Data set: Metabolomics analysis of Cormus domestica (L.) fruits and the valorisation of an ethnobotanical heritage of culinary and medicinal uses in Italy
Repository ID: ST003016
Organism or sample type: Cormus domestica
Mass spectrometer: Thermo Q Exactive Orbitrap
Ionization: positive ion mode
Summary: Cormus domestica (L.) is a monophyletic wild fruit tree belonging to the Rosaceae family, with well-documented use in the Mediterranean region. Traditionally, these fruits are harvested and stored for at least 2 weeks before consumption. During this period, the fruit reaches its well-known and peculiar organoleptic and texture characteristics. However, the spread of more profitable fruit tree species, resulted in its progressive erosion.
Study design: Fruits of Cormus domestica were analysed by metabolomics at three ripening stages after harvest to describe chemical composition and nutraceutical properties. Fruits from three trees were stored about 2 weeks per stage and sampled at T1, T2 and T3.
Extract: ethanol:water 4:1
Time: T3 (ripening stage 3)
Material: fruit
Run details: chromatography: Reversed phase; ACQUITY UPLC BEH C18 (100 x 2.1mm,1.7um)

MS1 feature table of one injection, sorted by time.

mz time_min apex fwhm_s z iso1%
229.1795 7.71 3.2e6 3 1 15
173.9847 7.71 2.9e6 5 - -
337.1982 7.71 1.2e6 4 - -
197.1535 7.71 1.1e6 3 - -
550.7145 7.71 1.0e6 4 3 101
263.1615 7.73 2.0e6 3 1 17
233.1508 7.74 1.2e6 3 - -
186.2214 7.75 2.0e6 3 1 14
566.4272 7.77 1.4e6 3 3 94
244.2268 7.77 1.1e6 3 - -
239.1613 7.77 3.8e6 3 1 12
588.4091 7.77 1.4e6 4 - -
223.1690 7.78 2.0e6 3 1 17
241.1405 7.78 1.8e6 5 - -
261.1458 7.78 1.1e6 7 - -
588.7434 7.79 1.2e6 4 3 59
277.1772 7.81 7.4e6 4 1 14
255.1951 7.81 3.9e6 4 1 16
173.9846 7.81 2.9e6 2 - -
237.1845 7.81 1.4e6 5 1 16
325.1618 7.81 1.2e6 4 - -
277.1408 7.84 2.6e6 4 1 18
255.1588 7.84 1.9e6 3 1 17
256.0457 7.85 1.6e6 3 - -
626.1038 7.85 1.2e6 3 3 117
172.2057 7.85 9.5e5 3 - -
278.0277 7.85 1.7e6 3 - -
173.9846 7.86 3.1e6 3 - -
267.1927 7.87 3.2e6 3 1 16
173.9847 7.88 3.2e6 3 - -
246.2424 7.89 1.0e6 3 - -
336.2893 7.91 1.1e6 4 1 23
244.1905 7.91 4.0e6 3 1 14
266.1724 7.91 3.9e6 3 1 14
226.1798 7.91 2.6e6 3 1 13
346.3101 7.92 7.0e6 6 1 23
187.1802 7.93 9.2e5 3 - -
173.9847 7.94 3.2e6 3 - -
249.1846 7.94 1.7e6 3 - -
351.1774 7.95 2.4e6 8 - -
237.1456 7.95 1.9e6 5 - -
202.2163 7.95 1.7e6 3 - -
210.9991 7.95 1.2e6 3 - -
271.1665 7.95 9.8e5 3 - -
262.0328 7.95 2.6e6 3 1 12
367.2088 7.95 9.9e5 13 1 21
229.1796 7.95 9.6e5 6 - -
240.0508 7.96 1.5e6 3 - -
282.2038 7.98 6.7e6 3 1 15
228.1956 7.98 5.6e6 4 1 14
225.1485 7.98 1.0e6 4 - -
250.1775 7.98 4.8e6 4 1 14
301.0750 7.98 3.5e6 3 1 18
173.9847 7.98 3.2e6 3 - -
247.1302 7.98 2.0e6 3 1 14
165.1272 7.98 1.7e6 3 - -
279.0931 7.99 5.6e6 3 1 20
228.2319 7.99 1.1e6 4 - -
173.9847 8.02 3.6e6 3 - -
447.2923 8.02 1.8e6 6 1 24
225.1958 8.02 1.5e6 3 - -
184.9852 8.02 1.2e6 146 - -
295.1879 8.03 2.1e6 3 1 17
241.1406 8.03 1.5e6 4 - -
248.1043 8.04 2.5e6 3 1 18
226.1223 8.05 2.6e6 3 - -
347.1826 8.05 1.0e6 4 - -
194.1513 8.05 3.2e6 3 1 12
198.1850 8.05 1.0e6 3 - -
323.1827 8.06 9.7e5 12 - -
223.1687 8.07 1.5e6 4 - -
217.1432 8.08 2.6e6 4 1 13
336.2894 8.08 9.3e5 3 - -
239.1251 8.09 5.6e6 3 1 12
383.1674 8.09 1.5e6 3 1 20
173.9847 8.09 3.5e6 5 - -
142.0347 8.09 2.2e6 133 - -
247.1666 8.09 1.6e6 4 1 14
207.1741 8.09 1.1e6 4 - -
261.1459 8.10 2.2e6 3 1 15
180.1356 8.10 9.8e5 4 - -
267.1928 8.10 2.9e6 3 1 18
245.1509 8.10 1.8e6 5 1 15
346.3102 8.11 4.1e6 3 1 28
239.1640 8.11 1.5e6 4 - -
349.1982 8.12 1.1e6 9 1 19
362.3050 8.12 1.1e6 4 1 28
251.1614 8.13 2.9e6 4 1 15
247.1302 8.13 1.9e6 3 1 14
243.1953 8.13 1.0e6 4 - -
291.1565 8.13 2.0e6 3 - -
207.1380 8.13 1.4e6 3 - -
269.1745 8.14 1.6e6 3 1 14
348.3258 8.15 6.2e6 5 1 24
319.1877 8.15 1.1e6 8 1 22
527.3341 8.15 1.1e6 4 1 32
319.1513 8.17 3.0e6 3 1 16
297.1693 8.17 2.7e6 3 1 19
308.1852 8.17 1.7e6 3 1 22
330.1673 8.17 1.4e6 3 1 18
129.0520 8.18 4.4e6 101 - -
173.9847 8.18 3.7e6 3 - -
183.9757 8.18 2.8e6 245 1 16
367.1724 8.18 1.4e6 4 1 18
355.2452 8.20 1.4e6 3 1 20
333.2632 8.20 1.3e6 3 - -
253.1407 8.20 1.4e6 4 - -
271.1877 8.21 6.8e6 4 1 12
249.2058 8.21 1.7e6 4 - -
195.1378 8.21 1.3e6 6 - -
194.1174 8.21 1.2e6 5 - -
227.1638 8.22 1.9e6 5 1 15
246.2425 8.22 1.6e6 3 - -
193.1193 8.22 1.0e6 3 - -
346.3101 8.23 4.8e6 3 1 26
141.9584 8.23 2.7e6 99 - -
350.9867 8.23 1.5e6 4 - -
153.9482 8.23 1.2e6 230 - -
327.0078 8.23 1.2e6 4 - -
329.0048 8.23 1.1e6 4 - -
348.9897 8.23 1.6e6 4 - -
255.1564 8.25 6.3e6 3 1 13
171.1377 8.25 1.3e6 5 - -
277.1432 8.26 1.4e6 3 - -
317.1357 8.27 6.1e6 3 1 18
173.9847 8.27 3.8e6 7 - -
237.1457 8.27 2.3e6 4 1 10
149.0231 8.27 1.3e6 7 - -
311.1828 8.27 1.2e6 4 - -
215.1639 8.27 9.5e5 4 - -
172.1694 8.28 2.4e6 4 - -
267.1564 8.29 2.4e6 4 1 15
348.2742 8.29 2.4e6 3 1 18
353.2296 8.30 8.0e6 4 1 20
295.2266 8.30 1.9e6 4 1 22
259.0939 8.31 2.4e6 3 1 17
409.2193 8.31 1.7e6 10 1 20
163.0388 8.31 1.6e6 4 - -
227.1639 8.31 1.4e6 5 - -
249.1822 8.31 4.1e6 3 1 14
348.3258 8.31 3.1e6 3 1 23
227.2003 8.31 2.6e6 3 1 16
253.1796 8.32 2.7e6 4 1 16
235.1691 8.32 1.0e6 4 - -
275.1615 8.32 3.8e6 3 1 16
276.2684 8.33 6.3e6 3 1 19
263.1252 8.33 2.0e6 3 1 13
181.1221 8.33 1.1e6 4 - -
223.0751 8.33 9.4e5 3 - -
140.0680 8.34 1.5e6 100 - -
527.3339 8.34 3.1e6 3 1 34
351.2139 8.34 1.7e6 6 1 22
149.9526 8.35 3.4e6 245 - -
367.1723 8.35 1.1e6 3 - -
299.1827 8.36 2.2e6 3 1 15
346.3101 8.37 5.0e6 3 1 25
173.9847 8.39 3.9e6 4 - -
162.9914 8.39 1.5e6 12 - -
305.2085 8.39 1.5e6 3 1 18
321.2034 8.39 9.6e5 6 - -
311.2191 8.39 2.0e6 3 1 18
351.1775 8.39 1.9e6 3 1 17
187.1326 8.39 1.5e6 4 - -
271.2265 8.39 1.3e6 3 - -
253.2159 8.39 1.2e6 3 - -
255.1563 8.40 5.9e6 4 1 14
244.2269 8.40 2.4e6 3 1 15
201.1483 8.40 1.5e6 4 - -
272.2582 8.40 1.1e6 3 - -
191.1792 8.40 1.1e6 3 - -
267.1564 8.41 1.5e6 3 - -
348.3257 8.42 3.5e6 3 1 26
307.1877 8.42 1.8e6 6 1 19
125.9861 8.42 4.8e6 132 - -
127.9791 8.44 1.5e6 180 - -
249.1458 8.45 9.0e6 3 1 14
173.9847 8.45 4.1e6 12 - -
227.1638 8.46 2.9e6 3 1 13
209.1534 8.46 1.3e6 3 - -
351.1774 8.47 2.0e6 3 1 20
343.2088 8.47 1.2e6 3 - -
317.1721 8.50 3.3e6 3 1 17
277.1792 8.50 1.5e6 4 1 18
253.1408 8.51 8.7e6 3 1 13
143.1065 8.51 3.9e6 3 1 10
437.1930 8.52 5.3e6 3 1 27
415.2111 8.52 2.0e6 3 1 24
432.2376 8.52 1.1e6 3 1 26
348.3258 8.54 4.2e6 3 1 24
252.2319 8.54 2.2e6 3 1 16
306.2636 8.54 1.4e6 3 - -
307.2241 8.55 5.8e6 3 1 20
267.2316 8.55 1.6e6 3 1 15
162.9914 8.55 1.4e6 7 - -
346.3101 8.55 6.3e6 3 1 25
263.1615 8.56 1.1e6 4 - -
245.1146 8.56 7.7e6 3 1 13
105.0334 8.56 2.9e6 3 1 8
167.0702 8.56 1.3e6 3 - -
141.9584 8.58 2.6e6 9 - -
